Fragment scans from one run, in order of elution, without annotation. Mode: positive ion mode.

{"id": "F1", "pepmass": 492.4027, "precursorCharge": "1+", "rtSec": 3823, "mzs": [474.404,432.395,404.219,336.367,285.321,265.321,264.295,198.194,152.129], "intensities": [683,645,782,367,629,543,788,999,423]}

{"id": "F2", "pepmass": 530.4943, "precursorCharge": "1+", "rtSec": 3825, "mzs": [516.504,515.834,513.425,512.461,447.328,443.382,389.265,322.133,263.038,256.273], "intensities": [315,329,675,999,463,390,344,410,259,225]}

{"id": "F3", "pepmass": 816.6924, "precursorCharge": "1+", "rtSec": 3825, "mzs": [800.820,799.940,798.803,774.630,744.686,718.485,675.599,532.522,466.116,184.150], "intensities": [424,583,999,425,535,919,885,827,575,967]}

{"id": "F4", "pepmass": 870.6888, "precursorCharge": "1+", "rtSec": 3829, "mzs": [834.674,183.992], "intensities": [47,999]}

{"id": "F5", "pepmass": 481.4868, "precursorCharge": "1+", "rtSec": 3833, "mzs": [427.479,426.484,407.437,406.454,389.479], "intensities": [999,470,162,76,49]}

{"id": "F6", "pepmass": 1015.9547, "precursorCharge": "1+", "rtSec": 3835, "mzs": [998.802,997.993,955.776,734.619,733.615,708.568,707.702,634.786,630.568,519.558], "intensities": [429,958,543,429,322,999,828,362,328,364]}

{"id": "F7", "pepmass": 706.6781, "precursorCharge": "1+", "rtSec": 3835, "mzs": [580.357,454.221,453.216,328.079,327.077,264.271,184.073], "intensities": [83,170,111,165,263,54,999]}

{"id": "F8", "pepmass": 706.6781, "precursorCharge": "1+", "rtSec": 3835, "mzs": [689.803,689.121,671.681,648.711,634.629,587.738,581.479,580.446,579.468,184.120], "intensities": [75,167,67,169,61,88,357,999,295,74]}

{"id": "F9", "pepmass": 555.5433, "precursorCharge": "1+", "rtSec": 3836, "mzs": [555.539,538.269,537.590,519.633,500.323,499.362,495.262,493.296,444.450,392.247], "intensities": [999,30,85,55,47,77,62,29,52,36]}

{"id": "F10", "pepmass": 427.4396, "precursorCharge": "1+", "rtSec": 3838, "mzs": [407.443,329.358,315.274,314.364,301.272,300.313,286.315,272.268,258.297,230.270], "intensities": [564,554,999,614,877,643,508,619,553,489]}

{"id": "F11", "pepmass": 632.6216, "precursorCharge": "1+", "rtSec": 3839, "mzs": [284.285,283.282,282.279,266.274,265.271,264.268,253.271,252.268,109.101,95.085], "intensities": [72,171,145,353,999,802,122,201,40,66]}

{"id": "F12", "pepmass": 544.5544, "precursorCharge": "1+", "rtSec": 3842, "mzs": [527.790,526.850,525.909,506.178,503.366,461.753,434.462,331.024,224.000,207.031], "intensities": [360,999,232,273,367,438,757,303,309,243]}

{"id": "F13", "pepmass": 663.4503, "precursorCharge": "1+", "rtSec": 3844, "mzs": [551.327,495.264,439.203,383.139,265.271,264.268], "intensities": [150,999,436,91,70,161]}

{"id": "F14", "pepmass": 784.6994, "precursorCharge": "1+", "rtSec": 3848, "mzs": [780.390,766.816,739.681,725.642,702.687,623.370,622.716,604.583,603.691,586.622], "intensities": [109,505,184,739,170,108,831,999,631,105]}

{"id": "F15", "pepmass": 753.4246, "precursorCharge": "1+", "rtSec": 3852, "mzs": [736.274,379.381,361.368,339.992], "intensities": [376,999,311,186]}

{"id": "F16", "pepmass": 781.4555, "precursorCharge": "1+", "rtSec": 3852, "mzs": [745.895,738.707,635.810,601.685,585.684,480.409,354.299,264.707], "intensities": [999,488,617,246,916,323,648,536]}

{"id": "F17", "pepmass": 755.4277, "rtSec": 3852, "mzs": [738.452,737.736,381.404,380.412,379.369,363.387,362.400,361.358,341.998,340.037], "intensities": [775,491,853,604,999,293,241,335,233,176]}

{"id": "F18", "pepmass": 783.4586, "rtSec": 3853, "mzs": [766.780,725.524,724.590,723.721,621.773,603.810,602.854,600.859,591.590,184.091], "intensities": [76,72,999,103,224,441,187,134,77,150]}

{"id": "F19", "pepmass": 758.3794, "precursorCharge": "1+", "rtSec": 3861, "mzs": [758.377,730.759,656.058,496.680,493.148,424.416,420.334,206.851,184.073,113.000], "intensities": [388,66,65,62,70,73,80,71,999,62]}

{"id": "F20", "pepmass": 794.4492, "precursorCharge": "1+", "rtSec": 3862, "mzs": [751.792,632.631,616.723,614.729,602.895,264.256], "intensities": [65,324,74,999,65,400]}

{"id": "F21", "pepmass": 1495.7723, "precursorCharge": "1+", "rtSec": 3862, "mzs": [899.478,898.526,897.489,873.521,872.489,871.483,624.595,623.554,598.560,597.552], "intensities": [241,999,747,256,942,703,181,190,159,149]}

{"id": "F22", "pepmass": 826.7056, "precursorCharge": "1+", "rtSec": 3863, "mzs": [808.906,771.669,767.660,683.715,673.704,664.696,648.861,646.797,561.574,520.446], "intensities": [438,279,999,63,335,226,65,416,69,73]}

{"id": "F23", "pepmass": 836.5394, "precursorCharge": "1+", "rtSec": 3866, "mzs": [792.731], "intensities": [999]}

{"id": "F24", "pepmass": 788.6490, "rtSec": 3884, "mzs": [745.648,690.640,651.777,647.729,616.617,504.393,448.512,393.406,366.259,184.065], "intensities": [183,194,198,250,162,177,172,165,218,999]}

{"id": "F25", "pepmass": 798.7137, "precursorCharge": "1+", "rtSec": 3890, "mzs": [780.935,755.561,735.627,726.756,657.646,619.839,618.648,617.872,479.501,329.253], "intensities": [857,999,466,214,271,212,346,199,269,210]}

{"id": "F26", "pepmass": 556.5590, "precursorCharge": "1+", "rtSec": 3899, "mzs": [539.381,520.340,515.500,500.209,472.764,449.708,411.419,401.362,289.125,205.112], "intensities": [999,371,420,258,300,253,252,355,171,218]}

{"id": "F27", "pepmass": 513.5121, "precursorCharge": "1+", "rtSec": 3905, "mzs": [511.462,495.524,481.543,479.294,477.355,453.349,440.492,387.432,344.173,305.206], "intensities": [197,999,265,314,344,217,221,396,233,132]}

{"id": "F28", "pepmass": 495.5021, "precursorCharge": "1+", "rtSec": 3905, "mzs": [441.492,440.489,439.361,421.453,420.466], "intensities": [999,518,143,171,91]}

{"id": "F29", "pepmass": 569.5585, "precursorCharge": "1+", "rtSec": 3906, "mzs": [541.368,535.506,533.392,519.552,513.265,490.440,481.573,462.541,343.243,251.029], "intensities": [432,362,918,459,999,385,311,503,593,336]}

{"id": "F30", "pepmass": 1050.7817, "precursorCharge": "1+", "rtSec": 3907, "mzs": [1032.821,991.809,764.587,746.665,725.603,627.562,605.471,526.368,428.173,400.250], "intensities": [453,147,999,225,356,112,112,194,156,430]}

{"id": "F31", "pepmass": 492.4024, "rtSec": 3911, "mzs": [475.565,474.569,447.392,439.523,432.521,422.213,393.271,292.188,173.124,165.102], "intensities": [83,395,494,999,126,84,58,90,81,50]}

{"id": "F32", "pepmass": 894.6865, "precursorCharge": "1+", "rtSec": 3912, "mzs": [894.690,835.617,711.624,689.643,467.252,184.073,146.981], "intensities": [47,121,569,370,48,95,999]}

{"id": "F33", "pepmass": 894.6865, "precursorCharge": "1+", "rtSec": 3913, "mzs": [836.515,835.654,711.689], "intensities": [87,999,109]}

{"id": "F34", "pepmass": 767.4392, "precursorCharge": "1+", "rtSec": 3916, "mzs": [731.698,669.790,605.712,589.799,587.729,586.778,488.513,419.388,265.304,213.236], "intensities": [394,404,465,364,999,373,355,484,383,329]}

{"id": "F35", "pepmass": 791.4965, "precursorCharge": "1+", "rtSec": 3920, "mzs": [775.663,762.667,651.634,650.926,630.686,612.756,436.437,435.482,322.131,264.295], "intensities": [80,81,999,113,205,508,304,74,72,302]}

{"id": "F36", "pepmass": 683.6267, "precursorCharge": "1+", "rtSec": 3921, "mzs": [666.680,665.697,638.694,494.553,480.456,429.065,424.468,355.093,340.966,311.181], "intensities": [486,265,63,58,164,999,79,253,169,68]}

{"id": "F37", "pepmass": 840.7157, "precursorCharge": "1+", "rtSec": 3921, "mzs": [822.985,795.777,781.450,777.692,660.783,655.790,595.667,581.608,455.549,441.375], "intensities": [630,530,318,999,389,900,283,442,307,554]}

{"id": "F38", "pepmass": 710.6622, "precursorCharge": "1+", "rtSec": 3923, "mzs": [693.511,665.475,521.540,507.491,493.464,465.444,437.406,311.237,283.198,255.178], "intensities": [999,323,239,154,432,314,294,181,194,203]}

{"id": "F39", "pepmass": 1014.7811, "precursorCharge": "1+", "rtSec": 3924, "mzs": [996.881,995.939,635.688,630.615,607.653,550.664,532.692], "intensities": [391,44,51,999,55,42,40]}

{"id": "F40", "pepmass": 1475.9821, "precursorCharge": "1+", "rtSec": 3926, "mzs": [1298.387,603.519,602.520,601.514,600.506,276.974,275.971,274.968,256.958,95.085], "intensities": [78,63,144,196,201,69,87,999,100,75]}

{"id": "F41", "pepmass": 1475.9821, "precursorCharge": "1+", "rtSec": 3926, "mzs": [899.573,877.530,876.535,875.512,874.509,873.529,602.579,601.543,600.627,599.548], "intensities": [143,424,796,999,832,670,274,337,273,175]}

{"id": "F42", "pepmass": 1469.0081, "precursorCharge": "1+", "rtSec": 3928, "mzs": [1408.144,902.656,894.589,893.543,876.532,875.537,872.526,871.561,854.587,853.505], "intensities": [163,137,348,573,225,205,575,999,165,363]}

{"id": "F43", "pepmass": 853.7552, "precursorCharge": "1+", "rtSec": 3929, "mzs": [810.605,712.626,690.644,673.665,321.335,320.329,293.303,292.299,164.008,120.966], "intensities": [109,786,597,143,162,173,249,579,999,569]}

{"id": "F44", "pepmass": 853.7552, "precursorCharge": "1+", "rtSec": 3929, "mzs": [837.035,835.906,816.952,810.719,712.760,691.888,675.855,674.738,673.751,672.946], "intensities": [144,144,159,266,165,576,171,145,999,112]}

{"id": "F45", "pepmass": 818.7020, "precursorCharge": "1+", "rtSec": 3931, "mzs": [802.860,800.854,776.750,775.897,772.966,728.868,646.728,566.363,538.605,263.263], "intensities": [978,668,493,819,554,834,789,999,531,572]}

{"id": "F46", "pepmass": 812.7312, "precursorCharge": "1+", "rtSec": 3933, "mzs": [754.357,627.532,605.548,423.383,265.269,264.268,207.997,185.077,184.073,120.966], "intensities": [522,75,228,55,44,40,999,104,895,186]}

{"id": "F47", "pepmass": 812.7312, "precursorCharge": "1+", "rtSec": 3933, "mzs": [794.981,755.438,754.318,650.709,632.761], "intensities": [63,999,794,44,87]}

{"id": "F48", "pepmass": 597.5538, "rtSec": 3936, "mzs": [580.601,541.150,503.313,312.128,311.185,203.191], "intensities": [43,102,42,65,999,48]}

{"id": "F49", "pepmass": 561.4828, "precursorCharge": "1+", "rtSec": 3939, "mzs": [543.504,542.652,533.615,487.579,477.551,443.384,379.366,365.044,301.356,296.335], "intensities": [999,111,105,193,84,120,107,95,187,712]}

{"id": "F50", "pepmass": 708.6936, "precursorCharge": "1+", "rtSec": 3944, "mzs": [663.454,607.389,551.327,495.264,439.198], "intensities": [86,480,999,725,67]}

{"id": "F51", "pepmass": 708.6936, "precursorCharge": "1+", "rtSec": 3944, "mzs": [691.695,690.840,664.567,663.478,653.442,611.501,608.583,423.420], "intensities": [124,47,999,713,52,54,53,49]}

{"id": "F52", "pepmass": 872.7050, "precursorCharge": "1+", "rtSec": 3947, "mzs": [856.038,853.901,829.371,771.146,599.757,598.607,588.754,577.175,450.149,184.053], "intensities": [102,196,106,90,248,115,96,99,84,999]}

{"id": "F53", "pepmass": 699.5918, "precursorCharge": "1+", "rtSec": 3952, "mzs": [681.607,429.296,375.261,357.259,269.239], "intensities": [470,999,165,491,44]}

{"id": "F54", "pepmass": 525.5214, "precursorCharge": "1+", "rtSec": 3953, "mzs": [507.526,453.447], "intensities": [999,249]}

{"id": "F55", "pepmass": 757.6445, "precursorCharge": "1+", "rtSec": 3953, "mzs": [742.128,740.727,739.970,738.604,699.796,699.102,604.745,600.089,505.381,184.007], "intensities": [161,950,597,203,270,421,165,122,177,999]}

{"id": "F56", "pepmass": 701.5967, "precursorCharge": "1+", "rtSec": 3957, "mzs": [683.622,682.671,431.312,430.315,429.322,377.277,376.314,359.261,358.291,357.299], "intensities": [854,198,999,719,361,150,94,353,368,220]}

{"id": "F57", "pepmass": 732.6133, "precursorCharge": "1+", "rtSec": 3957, "mzs": [716.386,715.557,714.761,673.797,660.631,607.448,593.333,579.471,559.559,184.043], "intensities": [134,999,246,142,163,443,736,182,172,378]}

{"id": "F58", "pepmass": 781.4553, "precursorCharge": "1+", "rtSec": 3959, "mzs": [764.454,763.209,407.404,340.023], "intensities": [431,43,999,160]}

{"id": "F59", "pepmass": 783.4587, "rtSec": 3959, "mzs": [766.343,724.560,642.710,409.462,408.469,407.427,342.094,341.117,340.122,184.147], "intensities": [999,189,93,743,530,997,89,97,187,146]}

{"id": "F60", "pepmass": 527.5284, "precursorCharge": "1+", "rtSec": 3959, "mzs": [509.668,507.569,469.522,453.501,395.118], "intensities": [999,81,98,94,41]}

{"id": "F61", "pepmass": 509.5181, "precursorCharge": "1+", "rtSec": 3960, "mzs": [455.494,454.539,435.481,434.472,417.498], "intensities": [999,332,190,55,42]}

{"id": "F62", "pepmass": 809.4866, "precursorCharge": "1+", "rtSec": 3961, "mzs": [791.997,790.870,751.176,749.862,722.633,697.765,647.731,629.919,628.689,407.676], "intensities": [354,890,297,444,368,309,999,305,446,306]}

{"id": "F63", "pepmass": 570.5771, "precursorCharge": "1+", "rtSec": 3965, "mzs": [553.470,552.493,423.439,199.161,185.113], "intensities": [235,64,999,65,374]}

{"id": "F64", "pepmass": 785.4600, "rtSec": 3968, "mzs": [768.073,726.832,644.761,549.455,391.458,184.050], "intensities": [285,176,459,999,141,180]}

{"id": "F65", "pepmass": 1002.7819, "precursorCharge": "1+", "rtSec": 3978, "mzs": [984.014,965.899,960.991,928.256,904.137,815.818,536.522,521.196,509.537,358.072], "intensities": [999,292,209,255,372,251,265,204,261,230]}

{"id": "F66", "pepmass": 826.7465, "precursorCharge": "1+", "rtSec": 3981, "mzs": [809.957,809.232,749.407,648.712,646.744,646.087,644.732,544.590,463.117,452.743], "intensities": [597,745,432,543,999,462,608,919,387,749]}

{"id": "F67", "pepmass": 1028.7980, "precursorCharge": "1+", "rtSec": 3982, "mzs": [1010.299,999.004,980.107,973.791,972.746,971.885,968.748,955.312,882.032,677.767], "intensities": [575,352,246,263,841,999,272,321,311,492]}

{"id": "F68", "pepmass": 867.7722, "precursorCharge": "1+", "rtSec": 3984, "mzs": [852.071,850.787,849.875,812.039,705.896,704.689,688.627,687.809,686.880,501.261], "intensities": [123,103,299,76,615,73,80,999,212,78]}

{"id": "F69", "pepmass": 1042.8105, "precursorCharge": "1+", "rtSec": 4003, "mzs": [658.551,640.540,560.575,542.563,310.309], "intensities": [302,47,999,54,145]}

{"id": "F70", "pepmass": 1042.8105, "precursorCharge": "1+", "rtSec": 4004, "mzs": [1024.948,1024.309,658.606,635.667,578.763], "intensities": [443,68,999,46,64]}

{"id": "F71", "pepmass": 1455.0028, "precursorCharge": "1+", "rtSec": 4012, "mzs": [880.572,879.563,878.623,877.576,853.532,852.568,851.551,850.270,605.666,603.652], "intensities": [949,901,815,999,580,997,999,666,555,600]}

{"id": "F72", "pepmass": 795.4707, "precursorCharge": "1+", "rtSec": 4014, "mzs": [778.033,758.601,697.772,654.694,633.531,615.673,614.445,421.503,265.193,264.236], "intensities": [113,88,85,76,172,999,104,180,87,172]}

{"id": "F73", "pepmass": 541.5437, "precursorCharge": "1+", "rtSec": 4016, "mzs": [539.620,505.502,479.550,469.816,448.374,443.386,404.273,401.331,330.152,304.189], "intensities": [464,736,458,999,388,347,516,313,278,395]}

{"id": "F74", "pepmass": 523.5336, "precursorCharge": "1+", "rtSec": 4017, "mzs": [469.510,468.531,451.679,449.485,448.514], "intensities": [999,292,41,245,74]}

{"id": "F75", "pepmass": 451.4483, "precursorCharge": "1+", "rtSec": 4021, "mzs": [451.455,397.396,379.432,377.372,359.349], "intensities": [428,999,41,142,49]}

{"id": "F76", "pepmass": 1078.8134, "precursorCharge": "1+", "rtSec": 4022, "mzs": [1062.264,1060.994,1042.870,1019.940,816.634,782.730,768.860,472.415,444.175,429.428], "intensities": [876,999,912,996,400,391,720,367,428,477]}

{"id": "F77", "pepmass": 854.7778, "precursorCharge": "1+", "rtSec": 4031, "mzs": [837.751,795.817,790.993,778.906,756.764,651.617,614.863,600.723,334.304,194.245], "intensities": [629,671,675,631,743,999,580,727,536,816]}

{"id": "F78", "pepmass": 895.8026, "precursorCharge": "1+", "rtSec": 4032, "mzs": [879.692,878.907,878.050,877.034,861.901,837.671,836.806,585.471,499.506,199.015], "intensities": [570,619,999,403,440,773,848,579,421,475]}

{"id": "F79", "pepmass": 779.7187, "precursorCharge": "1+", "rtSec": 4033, "mzs": [763.103,761.832,725.648,721.736,707.719,696.727,681.802,469.451,422.716,351.385], "intensities": [624,786,291,999,472,468,260,385,222,291]}

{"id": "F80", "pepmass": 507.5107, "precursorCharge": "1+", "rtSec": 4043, "mzs": [453.463,435.392,433.522,417.423,415.413], "intensities": [999,44,198,53,44]}

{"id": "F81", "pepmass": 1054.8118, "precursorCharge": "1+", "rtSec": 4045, "mzs": [1037.975,1037.134,1019.575,995.801,994.754,971.869,871.930,768.675,750.715,526.414], "intensities": [87,345,78,999,80,84,249,335,134,133]}

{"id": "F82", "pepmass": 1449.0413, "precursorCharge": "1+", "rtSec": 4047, "mzs": [899.606,874.521,873.529,871.530,855.596,852.597,850.513,849.379,824.560,823.568], "intensities": [634,999,620,970,435,402,554,394,452,383]}

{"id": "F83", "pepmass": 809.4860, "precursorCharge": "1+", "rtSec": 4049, "mzs": [792.600,791.795,435.453,417.440,340.071], "intensities": [314,84,999,422,120]}

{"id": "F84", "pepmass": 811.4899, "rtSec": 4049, "mzs": [794.503,793.650,713.569,437.438,436.537,435.440,419.406,418.466,417.472,184.105], "intensities": [495,133,153,871,613,999,329,264,444,155]}

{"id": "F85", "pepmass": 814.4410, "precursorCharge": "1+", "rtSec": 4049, "mzs": [814.442,771.484,673.514,651.536,423.378,207.998,184.073,164.007,120.966,95.086], "intensities": [999,48,496,96,73,129,976,228,146,48]}

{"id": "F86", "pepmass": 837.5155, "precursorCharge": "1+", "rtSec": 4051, "mzs": [773.536,761.503,619.239,541.390,521.258,280.693,236.061,207.997,184.073,95.085], "intensities": [374,110,47,49,94,47,47,75,999,58]}

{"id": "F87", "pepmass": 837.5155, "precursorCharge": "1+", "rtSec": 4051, "mzs": [821.092,811.912,791.636,779.864,778.966,761.456,740.819,655.624,653.563,184.062], "intensities": [731,665,999,877,718,609,457,417,814,597]}

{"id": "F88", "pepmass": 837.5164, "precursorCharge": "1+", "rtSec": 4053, "mzs": [819.949,798.770,794.851,750.441,746.057,652.566,531.516,497.140,454.315,197.168], "intensities": [166,68,82,93,66,999,178,66,49,52]}

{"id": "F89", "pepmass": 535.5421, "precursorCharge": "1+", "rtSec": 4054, "mzs": [481.520,461.500,443.513], "intensities": [999,210,47]}

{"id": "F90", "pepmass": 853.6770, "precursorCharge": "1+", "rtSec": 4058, "mzs": [835.850,835.090,812.785,797.817,795.539,792.936,756.763,753.435,679.690,512.590], "intensities": [999,641,273,591,256,404,389,240,262,369]}

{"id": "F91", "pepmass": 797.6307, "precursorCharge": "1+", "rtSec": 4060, "mzs": [779.670,766.663,765.705,715.727,647.742,617.849,419.425,243.254,198.104,197.083], "intensities": [471,358,946,446,412,568,350,326,558,999]}

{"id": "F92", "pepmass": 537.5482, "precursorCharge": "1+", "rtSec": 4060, "mzs": [483.495,482.539,463.519,462.518,447.509], "intensities": [999,245,280,57,46]}

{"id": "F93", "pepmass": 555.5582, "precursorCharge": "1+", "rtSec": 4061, "mzs": [537.586,499.267,483.422,447.528,391.304,331.226,275.208,247.091,193.243], "intensities": [999,259,67,709,258,126,51,225,105]}

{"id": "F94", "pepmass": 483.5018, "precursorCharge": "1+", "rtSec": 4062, "mzs": [410.393,385.330,384.266,300.310,284.347,262.299,227.243,181.197,125.160,113.040], "intensities": [527,683,315,999,627,423,337,260,324,324]}

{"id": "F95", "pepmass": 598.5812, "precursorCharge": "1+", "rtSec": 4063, "mzs": [558.383,527.466,525.727,489.483,313.283,287.212,277.279,269.224,203.234,151.087], "intensities": [156,110,124,142,999,90,101,168,102,106]}

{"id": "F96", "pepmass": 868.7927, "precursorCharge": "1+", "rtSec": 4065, "mzs": [850.698,842.954,833.593,809.536,782.802,770.804,677.926,657.218,577.380,470.390], "intensities": [999,653,950,949,303,328,537,360,311,325]}

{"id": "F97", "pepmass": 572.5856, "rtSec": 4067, "mzs": [569.133,564.052,557.592,556.494,554.552,543.470,490.330,474.412,438.499,255.183], "intensities": [332,564,408,404,577,300,698,999,304,365]}

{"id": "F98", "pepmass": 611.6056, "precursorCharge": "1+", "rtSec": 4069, "mzs": [593.642,575.701,555.443,539.535,500.131,357.045,356.099,355.105,325.334,269.119], "intensities": [486,250,437,222,170,452,999,486,159,200]}

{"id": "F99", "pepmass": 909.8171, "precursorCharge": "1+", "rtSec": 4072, "mzs": [893.413,891.960,881.104,850.960,838.990,783.880,755.924,713.892,625.418,481.864], "intensities": [457,999,354,376,408,347,567,309,469,324]}

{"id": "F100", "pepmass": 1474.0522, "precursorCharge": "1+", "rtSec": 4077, "mzs": [1298.470,1157.495,987.128,626.520,604.533,575.506,278.940,274.969,256.958,251.930], "intensities": [131,95,90,80,73,116,82,999,181,69]}

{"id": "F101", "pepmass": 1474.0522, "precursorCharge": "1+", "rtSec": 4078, "mzs": [900.613,899.473,898.554,897.516,874.531,873.510,872.578,871.555,850.595,849.495], "intensities": [810,999,496,328,298,501,407,561,395,573]}

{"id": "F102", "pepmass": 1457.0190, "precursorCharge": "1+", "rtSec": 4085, "mzs": [881.598,880.618,879.679,878.469,853.616,852.706,851.609,606.795,605.779,578.684], "intensities": [760,864,256,266,685,999,347,281,238,283]}

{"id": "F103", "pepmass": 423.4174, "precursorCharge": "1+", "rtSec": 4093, "mzs": [369.357,351.399,349.384,331.327], "intensities": [999,63,143,62]}

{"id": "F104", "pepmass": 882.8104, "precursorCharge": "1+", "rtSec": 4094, "mzs": [795.478,521.530,479.473,451.451,386.686,278.939,213.183,207.997,184.074,115.075], "intensities": [999,353,381,886,351,934,449,411,589,548]}

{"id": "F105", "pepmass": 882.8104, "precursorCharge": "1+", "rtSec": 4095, "mzs": [880.826,865.948,864.033,841.173,835.438,810.835,801.533,795.659,697.480,280.260], "intensities": [642,408,999,790,585,680,419,884,717,426]}

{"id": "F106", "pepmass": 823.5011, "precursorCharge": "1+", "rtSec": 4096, "mzs": [805.542,776.627,774.093,725.513,659.394,643.718,598.673,551.405,397.306,345.317], "intensities": [999,219,342,227,191,187,191,191,220,187]}

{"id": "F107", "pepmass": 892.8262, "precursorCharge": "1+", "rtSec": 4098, "mzs": [875.253,857.061,833.635,821.204,814.729,773.575,768.555,732.361,709.761,423.653], "intensities": [352,467,628,377,424,347,999,506,507,577]}

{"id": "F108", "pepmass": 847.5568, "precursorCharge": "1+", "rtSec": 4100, "mzs": [549.680,507.462,481.474,479.500,451.453,437.395,423.394,395.476,353.436,339.376], "intensities": [159,227,155,150,283,220,999,622,402,315]}

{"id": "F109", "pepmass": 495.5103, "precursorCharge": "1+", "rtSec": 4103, "mzs": [439.241,411.430,397.339,383.437,369.390,355.434,341.305,327.362,299.225,285.235], "intensities": [999,732,848,927,889,920,791,935,945,775]}

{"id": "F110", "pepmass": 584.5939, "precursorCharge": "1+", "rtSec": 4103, "mzs": [582.271,554.445,481.763,437.389,432.455,368.834,368.765,227.191,220.088,145.015], "intensities": [97,163,108,103,319,112,103,95,999,107]}

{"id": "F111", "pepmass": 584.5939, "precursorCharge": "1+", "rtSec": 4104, "mzs": [567.506,566.687,565.664,539.440,526.371,525.057,523.347,521.353,486.263,215.102], "intensities": [999,685,169,369,176,238,178,314,271,195]}

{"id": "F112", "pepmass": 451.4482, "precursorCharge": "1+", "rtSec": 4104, "mzs": [397.396,379.371,377.439,359.386], "intensities": [999,55,157,49]}

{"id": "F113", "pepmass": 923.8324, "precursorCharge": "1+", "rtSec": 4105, "mzs": [915.875,907.008,905.668,877.201,864.681,863.643,651.852,649.698,595.177,571.560], "intensities": [221,241,999,403,243,404,273,254,351,268]}

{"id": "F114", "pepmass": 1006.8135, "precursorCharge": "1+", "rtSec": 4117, "mzs": [989.774,988.889,988.079,951.928,947.088,768.838,652.924,594.583,521.501,478.374], "intensities": [308,999,588,273,281,204,255,204,230,471]}

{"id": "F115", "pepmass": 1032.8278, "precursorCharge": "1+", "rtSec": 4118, "mzs": [1015.016,1014.100,999.990,972.819,768.498,631.692,613.772,612.737,504.392,264.180], "intensities": [521,422,577,999,443,322,910,458,328,618]}

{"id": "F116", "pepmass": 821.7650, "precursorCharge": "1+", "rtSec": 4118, "mzs": [785.696,716.565,611.607,504.265,448.842,436.037,362.789,184.073,106.855,100.111], "intensities": [802,230,244,229,188,193,207,999,197,209]}

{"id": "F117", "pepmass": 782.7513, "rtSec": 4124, "mzs": [599.499,577.518,264.268,184.073,146.981], "intensities": [81,69,121,999,243]}

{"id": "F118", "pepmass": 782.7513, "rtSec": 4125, "mzs": [764.872,724.612,723.655,719.829,674.896,620.661,604.856,602.662,599.625,184.114], "intensities": [179,74,569,46,76,362,111,999,122,88]}

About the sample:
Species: Mus musculus
Mass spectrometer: LTQ Orbitrap Velos
Run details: treatment: wild-type West Nile virus; method: LC-MS/MS lipidomics, positive mode, C18 150 mm; material: brain cortex; strain: C57BL/6J; extract: MPLEx chloroform/methanol, lipid phase; time: 6 days
Title: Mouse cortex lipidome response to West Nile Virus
